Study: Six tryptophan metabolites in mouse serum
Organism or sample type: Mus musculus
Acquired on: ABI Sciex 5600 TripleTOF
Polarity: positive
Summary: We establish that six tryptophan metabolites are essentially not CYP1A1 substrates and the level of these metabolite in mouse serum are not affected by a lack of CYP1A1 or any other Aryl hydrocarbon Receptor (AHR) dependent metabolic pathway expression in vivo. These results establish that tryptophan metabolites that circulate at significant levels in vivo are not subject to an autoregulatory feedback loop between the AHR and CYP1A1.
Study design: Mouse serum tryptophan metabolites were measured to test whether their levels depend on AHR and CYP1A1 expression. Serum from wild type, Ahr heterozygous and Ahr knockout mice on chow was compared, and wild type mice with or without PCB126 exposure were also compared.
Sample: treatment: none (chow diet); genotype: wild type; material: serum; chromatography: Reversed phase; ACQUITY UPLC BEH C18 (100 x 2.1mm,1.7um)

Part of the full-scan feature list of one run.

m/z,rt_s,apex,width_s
991.5538,414,9.9e2,16
991.7394,414,7.1e2,16
881.7148,414,5.8e2,8
933.4004,414,5.7e2,13
933.3434,414,5.6e2,16
991.4917,414,5.0e2,13
933.4635,414,4.8e2,13
991.8633,414,4.6e2,13
933.5790,414,4.5e2,10
642.8676,414,4.3e2,16
881.6053,414,4.1e2,18
881.4916,414,4.1e2,13
835.2486,414,3.1e2,18
162.0751,414,2.8e2,127
880.5094,414,2.7e2,28
527.0477,414,2.6e2,26
658.3709,414,2.4e2,10
816.4911,414,2.4e2,18
788.4506,414,2.1e2,23
209.1158,414,1.7e2,23
894.0007,414,1.6e2,18
347.2035,417,1.5e3,18
167.1039,417,1.4e3,13
447.0910,417,9.7e2,13
698.4033,417,6.1e2,18
991.7993,417,6.1e2,10
753.9362,417,5.6e2,23
335.0217,417,5.2e2,10
621.3842,417,4.8e2,10
991.9302,417,4.2e2,16
943.5517,417,3.7e2,31
933.5202,417,3.3e2,16
594.3432,417,3.2e2,23
933.6327,417,3.1e2,23
835.1467,417,3.1e2,16
881.4294,417,3.1e2,18
413.2660,417,2.7e2,26
544.6651,417,2.6e2,13
96.9602,417,2.1e2,54
595.3453,417,2.0e2,16
122.0955,417,2.0e2,41
124.9646,417,1.8e2,67
449.1057,420,8.6e2,8
514.2786,420,7.3e2,10
713.4103,420,2.8e2,21
676.4146,420,2.7e2,26
521.0717,420,2.5e2,39
549.0265,420,1.3e2,21
436.1587,422,2.1e3,10
243.1009,422,1.9e3,10
419.1318,422,1.8e3,10
513.0679,422,1.1e3,10
512.2614,422,1.6e2,26
754.4386,425,4.9e2,18
155.1064,425,3.4e2,21
942.0428,425,3.2e2,16
618.7121,425,2.4e2,10
572.3550,425,2.2e2,21
582.0193,425,1.9e2,21
516.8285,425,1.5e2,18
465.2656,427,1.3e3,13
235.0935,427,9.5e2,10
809.4702,427,5.0e2,18
239.0882,427,4.5e2,10
496.2729,427,4.1e2,21
594.8428,427,2.3e2,21
656.0666,427,2.3e2,10
269.1350,430,9.8e2,8
984.0685,430,2.7e2,23
530.2762,433,1.9e3,10
865.0039,433,4.7e2,31
552.2585,433,4.4e2,8
329.1554,433,4.3e2,13
650.3826,433,3.0e2,31
55.0079,433,1.6e2,18
391.2285,435,1.7e3,18
297.1300,435,1.3e3,10
273.1667,435,6.0e2,13
693.0868,435,3.6e2,16
880.0087,435,2.7e2,28
693.4216,435,2.1e2,16
991.0748,435,2.0e2,10
920.5383,438,6.1e2,13
319.1290,438,3.7e2,13
760.9482,440,1.3e3,10
935.5499,440,6.7e2,13
928.0470,440,6.7e2,28
705.4093,440,6.5e2,21
140.0671,440,6.3e2,8
922.0431,440,5.5e2,13
863.1652,440,5.0e2,10
767.1345,440,4.7e2,8
942.5434,440,2.4e2,28
253.1047,443,1.1e3,16
976.5748,443,9.6e2,21
492.1999,443,7.8e2,13
816.4763,443,7.4e2,23
288.0542,443,6.4e2,10
379.0843,443,4.8e2,8
227.0596,443,3.0e2,13
523.2469,443,3.0e2,28
165.0754,443,1.8e2,21
509.2904,446,1.3e3,13
111.0794,446,7.2e2,16
984.0856,446,3.8e2,23
927.5458,448,1.2e3,21
536.2609,448,1.0e3,10
872.0152,448,8.6e2,21
329.1318,448,7.6e2,16
678.4208,448,7.6e2,10
323.0371,448,2.8e2,16
269.1348,451,2.0e3,10
197.1165,451,1.9e3,13
278.1964,451,1.3e3,13
540.1596,451,9.8e2,10
983.0799,453,1.1e3,13
797.4795,453,8.3e2,18
797.7331,453,5.7e2,8
239.1258,453,5.3e2,39
435.2530,456,1.7e3,18
284.0539,456,7.3e2,18
928.5396,456,5.9e2,34
881.0347,456,4.4e2,13
641.3922,456,3.5e2,16
139.1114,459,2.1e3,13
141.0899,459,3.3e2,16
53.0136,459,2.2e2,10
553.3162,461,1.3e3,16
881.2888,461,5.7e2,8
821.5114,461,5.5e2,16
969.5708,461,4.6e2,21
391.2881,461,2.4e2,13
478.2605,464,2.1e3,10
109.1005,464,1.0e3,28
576.2562,464,8.1e2,26
991.5962,464,5.7e2,28
826.5154,464,3.5e2,18
996.9252,464,3.4e2,52
789.4919,464,2.8e2,13
793.1764,466,4.9e2,10
327.1396,466,3.4e2,31
967.5823,469,3.0e2,31
448.2515,471,1.8e3,8
479.2786,471,1.4e3,13
540.2297,471,5.2e2,13
949.5882,471,4.5e2,18
937.5715,471,4.2e2,28
894.5572,471,4.1e2,13
992.1117,471,3.7e2,13
944.5622,471,2.8e2,21
236.1665,471,2.8e2,28
979.5840,471,1.8e2,31
277.1645,474,1.4e3,13
330.0753,474,1.4e3,10
546.2467,474,1.3e3,13
173.0798,474,8.5e2,13
519.3055,474,7.6e2,10
885.5311,474,5.4e2,16
814.2587,474,3.6e2,10
391.2840,474,3.1e2,28
904.5582,474,2.6e2,28
498.2854,477,1.5e3,18
897.8100,477,6.0e2,8
786.9898,477,5.2e2,13
996.5899,477,5.1e2,21
971.5746,477,4.9e2,21
870.5424,477,4.8e2,13
351.0161,477,4.7e2,13
814.5067,477,3.4e2,18
953.3328,477,3.3e2,23
970.5823,477,3.1e2,26
922.8724,477,3.0e2,13
988.5958,477,3.0e2,28
122.0957,477,1.9e2,44
323.0578,479,8.9e2,16
560.2604,479,7.1e2,23
416.9960,479,6.9e2,18
279.1193,479,4.0e2,28
325.1630,479,3.0e2,26
980.5973,479,2.3e2,31
997.2242,479,2.3e2,18
367.0219,482,8.6e2,18
385.1836,482,4.3e2,21
407.1661,482,4.3e2,16
925.5822,482,4.3e2,16
313.1267,482,3.2e2,13
672.2368,482,2.7e2,31
570.2169,482,2.6e2,10
335.1242,482,2.4e2,26
617.2584,484,4.3e2,16
982.8099,484,3.0e2,16
963.3959,484,2.5e2,21
223.0933,484,2.4e2,21
518.3500,484,2.1e2,10
975.5790,484,1.9e2,13
124.9643,484,1.5e2,31
195.0990,487,2.1e3,16
343.1719,487,1.8e3,16
227.1272,487,1.2e3,16
523.3071,487,9.7e2,16
700.3291,487,9.3e2,10
405.2444,487,6.8e2,16
109.1004,487,5.5e2,13
929.5686,487,3.4e2,21
986.5959,487,3.1e2,10
984.5940,487,2.6e2,21
985.4098,487,2.2e2,23
981.9992,487,2.1e2,13
501.3235,487,2.0e2,10
311.1458,490,1.2e3,16
531.2783,490,2.8e2,21
985.0091,490,2.7e2,16
151.0751,490,2.4e2,21
996.4119,490,2.3e2,16
283.1517,492,1.7e3,18
614.8347,495,1.0e3,8
295.1511,495,3.3e2,70
995.6018,495,2.4e2,21
259.1537,497,1.9e3,8
304.2113,497,1.7e3,8
241.1421,497,3.2e2,16
576.2555,500,1.1e3,13
570.2383,500,6.1e2,8
285.6237,500,4.0e2,10
586.2098,500,3.6e2,10
315.1243,500,3.6e2,10
549.3170,500,3.4e2,10
567.1908,500,2.9e2,10
304.6135,500,2.1e2,8
55.0079,500,1.8e2,31
969.5952,500,1.6e2,13
324.0611,500,1.5e2,10
954.7830,500,1.5e2,10
275.0959,500,1.4e2,10
482.2570,503,2.2e3,16
500.2663,503,2.0e3,16
249.1095,503,1.9e3,8
449.2707,503,7.4e2,16
567.3341,503,5.6e2,16
450.2694,503,4.0e2,13
289.1050,503,2.1e2,21
213.1095,503,1.3e2,8
71.9292,503,8.2e1,13
197.1142,505,9.0e2,10
157.1217,505,8.6e2,8
56.0115,505,1.0e2,18
121.1000,513,7.8e2,13
153.0896,516,1.9e3,13
143.1057,516,1.4e3,13
318.6510,516,1.0e3,16
135.0793,516,7.9e2,13
493.2984,516,7.8e2,21
107.0849,516,7.4e2,13
264.1806,516,5.4e2,16
293.1359,516,4.3e2,34
273.9004,518,1.9e3,13
341.0910,518,1.8e3,18
303.0739,518,1.3e3,13
274.9933,518,1.1e3,21
266.1270,518,1.1e3,13
233.5402,518,1.1e3,16
814.3401,518,5.6e2,10
193.1212,518,3.6e2,18
568.2917,521,1.8e3,13
530.2776,521,1.8e3,18
215.1259,521,1.3e3,10
762.4454,523,7.3e2,16
552.2613,523,4.8e2,16
286.1121,523,4.2e2,16
522.8915,528,1.9e3,31
811.8966,528,1.7e3,21
240.6423,528,6.7e2,31
796.9236,531,1.9e3,28
534.2451,531,1.4e3,21
525.2435,531,1.2e3,36
569.2032,531,9.9e2,26
542.2651,534,1.6e3,18
526.5131,534,1.6e3,34
515.7352,534,1.5e3,13
468.5046,534,1.5e3,34
481.3447,534,1.4e3,10
420.2223,534,1.3e3,10
126.0202,534,8.2e2,13
286.6113,534,6.4e2,13
452.2796,536,2.1e3,18
516.3473,536,1.5e3,18
570.3433,536,1.0e3,10
527.2850,539,2.2e3,34
496.7012,539,1.5e3,10
497.3017,539,1.4e3,13
384.2505,539,6.4e2,21
995.5545,541,1.8e3,18
359.1715,541,7.3e2,18
487.6470,544,1.7e3,31
581.3520,544,1.6e3,18
827.3543,544,1.3e3,31
545.0156,547,1.7e3,28
584.0769,547,1.3e3,13
276.1038,547,8.5e2,47
565.9689,549,1.4e3,23
296.6170,549,1.2e3,21
241.1444,552,1.3e3,8
480.3379,552,9.5e2,16
526.2791,552,7.8e2,18
466.2605,554,1.4e3,18
281.1350,554,1.2e3,10
308.1203,554,8.6e2,18
625.3654,554,6.3e2,21
555.2431,554,3.9e2,26
285.1692,557,1.7e3,26
792.4090,557,1.7e3,16
524.7459,557,1.4e3,47
298.1381,557,1.2e3,21
805.4109,557,1.1e3,18
359.2046,557,9.9e2,18
772.9336,560,2.2e3,28
813.3888,560,2.0e3,23
794.9136,560,2.0e3,18
545.2538,560,1.6e3,18
532.2897,560,1.5e3,18
525.2551,560,1.2e3,31
307.1258,560,1.2e3,18
557.3284,560,7.4e2,26
118.0855,560,7.1e2,16
325.1599,560,5.9e2,16
288.1129,560,5.9e2,16
534.2594,562,1.4e3,21
532.7397,562,1.4e3,49
574.3110,562,1.3e3,21
521.3204,562,9.9e2,28
804.3970,562,9.2e2,23
494.7042,562,8.5e2,18
287.6092,562,5.5e2,21
122.0959,562,3.6e2,18
448.2445,562,3.6e2,21
267.5979,562,3.0e2,16
613.3360,565,1.8e3,8
581.9279,565,1.6e3,21
809.3711,565,1.2e3,16
810.8863,565,1.0e3,13
369.1868,565,9.4e2,10
524.7302,565,7.9e2,21
329.1956,565,5.3e2,8
267.0981,565,4.7e2,44
284.1007,565,4.3e2,18
552.2341,567,1.9e3,16
569.2099,567,1.7e3,31
523.7358,567,1.4e3,21
790.3907,567,1.4e3,21
512.6511,567,1.1e3,21
525.7443,567,7.4e2,13
510.2474,567,6.1e2,23
770.9201,570,2.2e3,18
341.1945,570,2.1e3,16
797.3758,570,1.7e3,13
520.8653,570,1.6e3,21
533.7527,570,1.5e3,44
536.7645,570,1.5e3,16
533.2498,570,1.4e3,13
609.2261,570,1.2e3,16
391.1982,570,9.3e2,21
526.2559,570,9.2e2,10
608.2200,570,8.9e2,26
542.9854,570,7.1e2,18
276.6024,570,6.9e2,16
306.1228,570,6.8e2,44
266.0899,570,4.0e2,21
827.3545,572,1.3e3,31
830.3672,575,1.3e3,13
412.2838,575,1.0e3,18
545.7232,575,9.3e2,26
245.1648,575,6.7e2,18
567.3171,575,2.9e2,16
525.7550,578,1.1e3,13
553.2313,578,6.6e2,36
561.2657,578,5.8e2,10
547.2508,578,4.0e2,23
790.8888,580,7.8e2,18
275.0956,580,6.7e2,39
998.5897,580,6.3e2,18
805.8874,580,5.5e2,16
289.1912,583,2.2e3,18
870.5558,583,2.0e3,18
343.1513,583,9.1e2,18
332.4322,583,6.0e2,18
614.3374,583,6.0e2,21
292.1069,583,5.5e2,18
307.1503,583,3.5e2,31
268.1040,583,3.2e2,18
979.5895,585,1.8e3,13
631.3445,585,1.7e3,18
502.7350,585,1.6e3,36
789.3765,585,1.1e3,18
544.2601,585,1.0e3,31
525.2822,585,1.0e3,13
781.3798,585,9.0e2,13
139.1110,585,7.6e2,13
965.6086,585,5.7e2,21
789.8729,585,4.5e2,23
817.3677,588,1.8e3,23
